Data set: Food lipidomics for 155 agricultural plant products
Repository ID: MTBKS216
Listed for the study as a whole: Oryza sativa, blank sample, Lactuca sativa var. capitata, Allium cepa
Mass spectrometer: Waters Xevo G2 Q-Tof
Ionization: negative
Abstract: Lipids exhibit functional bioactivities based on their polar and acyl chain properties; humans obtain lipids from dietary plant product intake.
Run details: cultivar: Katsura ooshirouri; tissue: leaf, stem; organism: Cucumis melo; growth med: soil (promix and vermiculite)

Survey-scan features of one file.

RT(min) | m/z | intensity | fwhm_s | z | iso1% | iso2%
0.10 | 221.8439 | 9.0e2 | 3 | - | - | -
0.16 | 197.8072 | 7.7e2 | 3 | - | - | -
0.23 | 158.9783 | 1.0e3 | 4 | - | - | -
0.26 | 431.1001 | 1.3e5 | 7 | 1 | 24 | 6
0.26 | 341.0890 | 5.7e4 | 8 | 1 | 18 | 3
0.26 | 755.1851 | 3.3e4 | 9 | 1 | 42 | 13
0.26 | 563.2141 | 1.8e4 | 7 | 1 | 27 | 11
0.26 | 739.1917 | 1.3e4 | 6 | 1 | 39 | 13
0.26 | 753.1699 | 5.3e3 | 6 | 1 | 43 | -
0.26 | 593.1510 | 4.5e3 | 6 | - | - | -
0.26 | 769.2020 | 3.9e3 | 6 | - | - | -
0.26 | 355.1048 | 3.9e3 | 6 | - | - | -
0.26 | 377.0885 | 2.9e3 | 8 | 1 | 16 | -
0.26 | 161.0245 | 2.3e3 | 7 | - | - | -
0.26 | 517.1348 | 1.8e3 | 7 | - | - | -
0.26 | 799.2111 | 1.2e3 | 6 | - | - | -
0.26 | 177.0198 | 9.8e2 | 7 | - | - | -
0.29 | 173.0099 | 2.5e4 | 6 | - | - | -
0.29 | 142.9989 | 1.5e4 | 7 | - | - | -
0.29 | 112.9879 | 7.5e3 | 6 | - | - | -
0.29 | 547.2205 | 5.8e3 | 7 | - | - | -
0.29 | 129.0203 | 3.4e3 | 6 | - | - | -
0.29 | 545.2045 | 3.1e3 | 7 | - | - | -
0.29 | 179.0347 | 2.8e3 | 8 | - | - | -
0.29 | 219.0502 | 2.1e3 | 7 | - | - | -
0.29 | 435.1287 | 8.0e2 | 8 | - | - | -
0.33 | 773.1986 | 9.2e2 | 8 | - | - | -
0.33 | 561.1976 | 7.4e2 | 9 | - | - | -
0.35 | 178.8429 | 1.8e3 | 7 | - | - | -
0.35 | 100.9339 | 8.3e2 | 10 | - | - | -
0.41 | 102.9512 | 7.7e2 | 2 | - | - | -
0.42 | 180.9238 | 7.6e2 | 3 | - | - | -
0.42 | 182.9228 | 7.8e2 | 2 | - | - | -
0.51 | 176.8441 | 1.0e3 | 14 | - | - | -
0.61 | 221.8441 | 7.4e2 | 5 | - | - | -
0.62 | 195.8137 | 8.6e2 | 4 | - | - | -
0.64 | 219.8463 | 1.2e3 | 14 | - | - | -
0.80 | 755.1814 | 1.3e3 | 4 | - | - | -
0.82 | 178.8434 | 1.4e3 | 11 | - | - | -
0.83 | 176.8441 | 8.4e2 | 7 | - | - | -
0.87 | 176.8464 | 7.5e2 | 3 | - | - | -
0.89 | 221.8437 | 1.0e3 | 3 | - | - | -
0.89 | 180.8367 | 7.5e2 | 2 | - | - | -
0.95 | 257.8219 | 8.8e2 | 3 | - | - | -
0.96 | 176.8434 | 1.1e3 | 8 | - | - | -
0.98 | 197.8085 | 1.0e3 | 7 | - | - | -
1.00 | 219.8468 | 1.4e3 | 22 | - | - | -
1.04 | 176.8460 | 8.9e2 | 3 | - | - | -
1.09 | 197.8120 | 7.7e2 | 3 | - | - | -
1.10 | 221.8431 | 1.1e3 | 8 | - | - | -
1.14 | 176.8435 | 1.0e3 | 7 | - | - | -
1.17 | 197.8104 | 7.4e2 | 2 | - | - | -
1.17 | 243.9003 | 8.6e2 | 1 | - | - | -
1.17 | 221.8450 | 8.3e2 | 2 | - | - | -
1.18 | 176.8425 | 1.0e3 | 2 | - | - | -
1.20 | 219.8479 | 1.3e3 | 7 | - | - | -
1.26 | 257.8166 | 9.6e2 | 1 | - | - | -
1.30 | 197.8082 | 9.4e2 | 9 | - | - | -
1.32 | 109.0424 | 7.7e2 | 2 | - | - | -
1.34 | 221.8426 | 9.1e2 | 13 | - | - | -
1.35 | 176.8440 | 8.2e2 | 14 | - | - | -
1.36 | 474.2619 | 7.9e2 | 5 | - | - | -
1.38 | 197.8089 | 8.1e2 | 7 | - | - | -
1.43 | 219.8462 | 1.4e3 | 20 | - | - | -
1.44 | 255.8221 | 7.6e2 | 3 | - | - | -
1.45 | 221.8445 | 9.6e2 | 30 | - | - | -
1.53 | 100.9341 | 1.5e3 | 6 | - | - | -
1.54 | 559.3148 | 1.2e3 | 5 | - | - | -
1.57 | 158.9768 | 8.6e2 | 4 | - | - | -
1.59 | 219.8469 | 1.4e3 | 15 | - | - | -
1.61 | 176.8431 | 1.1e3 | 8 | - | - | -
1.65 | 476.2836 | 9.0e2 | 3 | 1 | 26 | -
1.66 | 476.2783 | 9.1e2 | 4 | - | - | -
1.67 | 666.0624 | 1.7e3 | 8 | - | - | -
1.70 | 667.0646 | 9.6e2 | 7 | - | - | -
1.76 | 219.8443 | 1.1e3 | 3 | - | - | -
1.81 | 158.9765 | 7.7e2 | 4 | - | - | -
1.81 | 219.8458 | 1.4e3 | 18 | - | - | -
1.84 | 485.2848 | 9.2e3 | 4 | 1 | 30 | 6
1.89 | 109.0403 | 8.8e2 | 3 | - | - | -
1.90 | 180.8409 | 8.2e2 | 8 | - | - | -
1.90 | 195.8100 | 7.7e2 | 2 | - | - | -
1.91 | 197.8092 | 8.5e2 | 26 | - | - | -
1.91 | 540.3294 | 1.0e3 | 4 | - | - | -
1.94 | 540.3359 | 9.9e2 | 3 | 1 | 50 | -
1.94 | 452.2778 | 2.7e3 | 3 | - | - | -
1.97 | 452.2816 | 2.6e3 | 4 | 1 | 22 | -
1.97 | 195.8117 | 8.7e2 | 8 | - | - | -
1.98 | 176.8434 | 1.2e3 | 16 | - | - | -
1.98 | 109.0425 | 7.7e2 | 3 | - | - | -
2.00 | 158.9755 | 1.2e3 | 1 | - | - | -
2.04 | 257.8186 | 8.6e2 | 3 | - | - | -
2.07 | 178.8421 | 1.5e3 | 18 | - | - | -
2.07 | 197.8080 | 1.1e3 | 24 | - | - | -
2.12 | 178.8427 | 1.6e3 | 39 | - | - | -
2.13 | 219.8441 | 1.3e3 | 3 | - | - | -
2.17 | 627.3617 | 8.1e2 | 3 | - | - | -
2.19 | 610.3746 | 1.2e4 | 5 | 1 | 37 | 7
2.20 | 493.2952 | 2.4e3 | 4 | 1 | 27 | -
2.20 | 550.3535 | 1.2e3 | 5 | 1 | 32 | -
